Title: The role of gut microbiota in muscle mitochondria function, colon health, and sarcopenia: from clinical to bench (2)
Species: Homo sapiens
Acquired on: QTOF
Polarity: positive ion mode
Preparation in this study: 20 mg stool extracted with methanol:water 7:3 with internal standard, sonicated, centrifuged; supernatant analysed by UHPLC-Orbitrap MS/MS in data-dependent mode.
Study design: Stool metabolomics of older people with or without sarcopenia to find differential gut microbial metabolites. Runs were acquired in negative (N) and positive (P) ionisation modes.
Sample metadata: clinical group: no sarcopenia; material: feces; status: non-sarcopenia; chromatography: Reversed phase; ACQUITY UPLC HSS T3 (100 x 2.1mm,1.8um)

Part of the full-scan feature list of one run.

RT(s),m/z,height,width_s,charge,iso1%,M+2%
568,107.967,8.1e2,80,-,-,-
570,142.976,2.8e2,4,-,-,-
571,351.214,3.1e2,14,-,-,-
572,341.206,8.0e2,3,-,-,-
573,501.355,5.4e2,7,-,-,-
574,349.273,4.6e2,13,-,-,-
574,279.158,5.7e2,5,-,-,-
574,570.916,3.5e2,4,-,-,-
574,443.350,3.3e2,5,-,-,-
574,376.254,3.0e2,6,-,-,-
575,301.141,9.8e2,4,-,-,-
575,149.023,9.0e2,5,-,-,-
575,207.159,3.0e2,8,-,-,-
576,158.964,4.1e2,31,-,-,-
577,499.374,5.2e2,9,-,-,-
577,295.164,5.1e2,3,-,-,-
578,476.336,5.3e2,3,-,-,-
578,395.276,5.2e2,3,-,-,-
578,309.205,3.7e2,3,-,-,-
578,393.261,3.1e2,7,-,-,-
579,341.206,1.1e3,6,-,-,-
579,526.431,3.1e2,14,-,-,-
581,618.427,3.4e2,3,-,-,-
582,455.314,2.9e2,2,-,-,-
583,371.258,9.2e2,3,-,-,-
583,523.338,1.0e3,2,-,-,-
583,511.233,9.6e2,3,-,-,-
584,393.240,8.9e2,2,-,-,-
584,495.343,6.4e2,2,-,-,-
584,532.336,6.3e2,3,-,-,-
584,560.368,5.1e2,3,-,-,-
585,481.364,7.2e2,3,-,-,-
585,537.166,4.3e2,2,-,-,-
585,456.276,3.1e2,2,-,-,-
585,521.193,8.4e2,3,-,-,-
585,366.261,6.1e2,3,-,-,-
585,546.352,6.0e2,3,-,-,-
585,341.284,3.5e2,2,-,-,-
585,505.347,3.3e2,3,-,-,-
586,515.319,6.8e2,2,-,-,-
586,697.536,5.0e2,3,-,-,-
587,482.404,2.7e2,10,-,-,-
587,428.373,9.9e2,7,-,-,-
587,205.143,5.4e2,3,-,-,-
587,163.133,3.4e2,3,-,-,-
587,337.236,2.6e2,4,-,-,-
588,353.268,7.3e2,3,-,-,-
588,385.346,5.3e2,30,-,-,-
588,253.179,5.1e2,2,-,-,-
589,375.251,4.5e2,2,-,-,-
589,499.374,3.8e2,13,-,-,-
591,339.228,4.2e2,3,-,-,-
591,939.750,3.2e2,3,-,-,-
591,501.355,5.8e2,8,-,-,-
591,745.428,4.7e2,2,-,-,-
591,398.219,3.1e2,2,-,-,-
592,352.246,6.7e2,3,-,-,-
592,639.486,5.5e2,5,-,-,-
592,80.948,4.5e2,17,-,-,-
592,393.296,4.2e2,4,-,-,-
592,526.431,2.8e2,3,-,-,-
592,623.509,3.4e2,4,-,-,-
592,517.349,2.8e2,5,-,-,-
593,553.280,6.3e2,2,-,-,-
594,349.273,1.2e3,3,-,-,-
594,470.325,4.7e2,3,-,-,-
595,396.347,9.0e2,3,-,-,-
595,457.290,5.5e2,4,-,-,-
595,618.425,2.4e2,2,-,-,-
595,98.975,6.0e2,10,-,-,-
595,454.388,4.3e2,10,-,-,-
595,279.232,3.8e2,11,-,-,-
595,417.299,3.2e2,3,-,-,-
596,205.143,8.1e2,11,-,-,-
596,337.236,3.1e2,3,-,-,-
596,163.133,5.2e2,9,-,-,-
596,319.224,5.0e2,12,-,-,-
597,590.307,3.3e2,3,-,-,-
597,207.159,2.8e2,6,-,-,-
598,297.242,4.2e2,10,-,-,-
599,104.993,6.3e2,10,-,-,-
599,305.245,5.2e2,28,-,-,-
599,688.518,4.4e2,8,-,-,-
600,107.967,6.7e2,39,-,-,-
600,408.265,2.8e2,2,-,-,-
600,385.346,6.5e2,11,-,-,-
602,644.493,7.9e2,8,1,40,-
602,624.170,8.4e2,3,-,-,-
602,626.168,5.9e2,2,-,-,-
603,228.129,4.7e2,44,-,-,-
603,628.167,3.5e2,3,-,-,-
603,600.467,1.3e3,6,1,32,-
603,605.423,4.0e2,5,-,-,-
605,344.225,4.6e2,5,-,-,-
605,406.217,2.9e2,2,-,-,-
605,619.488,5.3e2,2,-,-,-
605,663.452,3.1e2,5,-,-,-
606,316.284,6.3e2,3,-,-,-
606,561.396,6.1e2,5,-,-,-
606,485.324,3.9e2,9,-,-,-
607,517.370,8.2e2,6,-,-,-
607,355.282,3.8e2,2,-,-,-
608,732.545,3.4e2,2,-,-,-
608,658.472,7.7e2,4,-,-,-
608,660.428,5.8e2,2,-,-,-
609,688.518,4.1e2,6,-,-,-
609,80.948,3.3e2,3,-,-,-
610,473.344,1.1e3,7,1,26,-
610,614.446,9.2e2,4,1,34,-
610,586.277,6.3e2,3,-,-,-
610,570.455,3.5e2,6,-,-,-
610,445.330,4.2e2,10,-,-,-
611,570.420,7.9e2,4,-,-,-
611,195.122,3.8e2,6,-,-,-
611,408.375,5.1e2,3,-,-,-
611,297.242,3.9e2,14,-,-,-
611,279.232,3.2e2,12,-,-,-
612,481.364,1.0e3,3,1,45,-
612,939.738,6.1e2,2,-,-,-
612,526.394,3.6e2,3,-,-,-
612,363.310,2.6e2,3,-,-,-
612,380.337,1.0e3,7,-,-,-
612,419.279,3.6e2,5,-,-,-
612,267.196,3.3e2,3,-,-,-
612,314.252,3.3e2,10,-,-,-
612,336.313,3.1e2,6,-,-,-
613,443.351,6.1e2,5,-,-,-
613,341.266,4.5e2,5,-,-,-
613,461.361,5.7e2,5,-,-,-
613,456.337,4.4e2,2,-,-,-
613,466.329,3.7e2,4,-,-,-
614,385.293,6.5e2,9,-,-,-
614,89.060,3.5e2,20,-,-,-
614,104.993,3.5e2,8,-,-,-
615,574.318,9.6e2,5,1,33,-
615,373.274,3.2e2,2,-,-,-
615,407.257,3.1e2,2,-,-,-
615,80.948,3.0e2,4,-,-,-
616,395.255,8.2e2,3,-,-,-
616,557.293,3.0e2,2,-,-,-
616,229.141,3.0e2,3,-,-,-
617,461.398,3.7e2,3,-,-,-
617,579.274,3.5e2,3,-,-,-
617,443.388,3.4e2,2,-,-,-
617,588.293,7.7e2,4,1,43,-
618,158.964,3.6e2,34,-,-,-
618,385.346,5.8e2,16,-,-,-
619,319.223,3.4e2,7,-,-,-
619,663.452,2.5e2,4,-,-,-
620,598.400,3.8e2,2,-,-,-
620,599.406,2.8e2,5,-,-,-
621,321.242,6.4e2,5,-,-,-
621,369.347,5.0e2,3,-,-,-
621,441.297,1.2e3,3,-,-,-
621,336.324,4.5e2,4,-,-,-
621,436.341,3.9e2,2,-,-,-
621,570.456,3.0e2,8,-,-,-
622,163.133,5.2e2,23,-,-,-
622,341.266,3.0e2,2,-,-,-
623,441.262,5.5e2,3,-,-,-
624,433.331,3.7e2,3,-,-,-
624,207.159,3.2e2,6,-,-,-
625,560.367,4.1e2,8,-,-,-
625,229.141,3.5e2,10,-,-,-
626,342.300,3.4e2,2,-,-,-
626,599.408,2.8e2,10,-,-,-
626,596.402,3.7e2,2,-,-,-
627,616.411,3.7e2,4,-,-,-
628,601.420,6.2e2,16,-,-,-
628,223.206,3.3e2,4,-,-,-
629,550.257,1.3e3,3,1,43,-
629,319.224,3.5e2,6,-,-,-
629,392.315,3.8e2,2,-,-,-
630,443.349,4.0e2,15,-,-,-
630,297.242,3.7e2,8,-,-,-
630,461.360,3.3e2,4,-,-,-
630,295.226,2.9e2,7,-,-,-
631,429.325,3.5e2,7,-,-,-
631,281.247,2.8e2,3,-,-,-
631,702.534,9.7e2,9,-,-,-
631,279.232,5.0e2,12,-,-,-
631,439.357,4.6e2,3,-,-,-
631,423.289,2.6e2,4,-,-,-
632,378.297,7.0e2,3,-,-,-
633,746.559,4.2e2,9,-,-,-
633,377.266,4.7e2,3,-,-,-
633,664.460,2.7e2,6,-,-,-
634,427.303,7.6e2,4,-,-,-
634,381.299,3.1e2,5,-,-,-
635,703.538,3.3e2,6,-,-,-
636,615.486,8.4e2,9,-,-,-
637,352.321,9.2e2,5,-,-,-
637,659.512,6.1e2,9,-,-,-
637,418.286,4.8e2,2,-,-,-
637,309.242,4.4e2,4,-,-,-
637,374.302,7.5e2,5,-,-,-
637,297.242,3.2e2,4,-,-,-
638,575.412,8.7e2,8,-,-,-
639,617.417,3.5e2,6,-,-,-
639,576.416,2.6e2,6,-,-,-
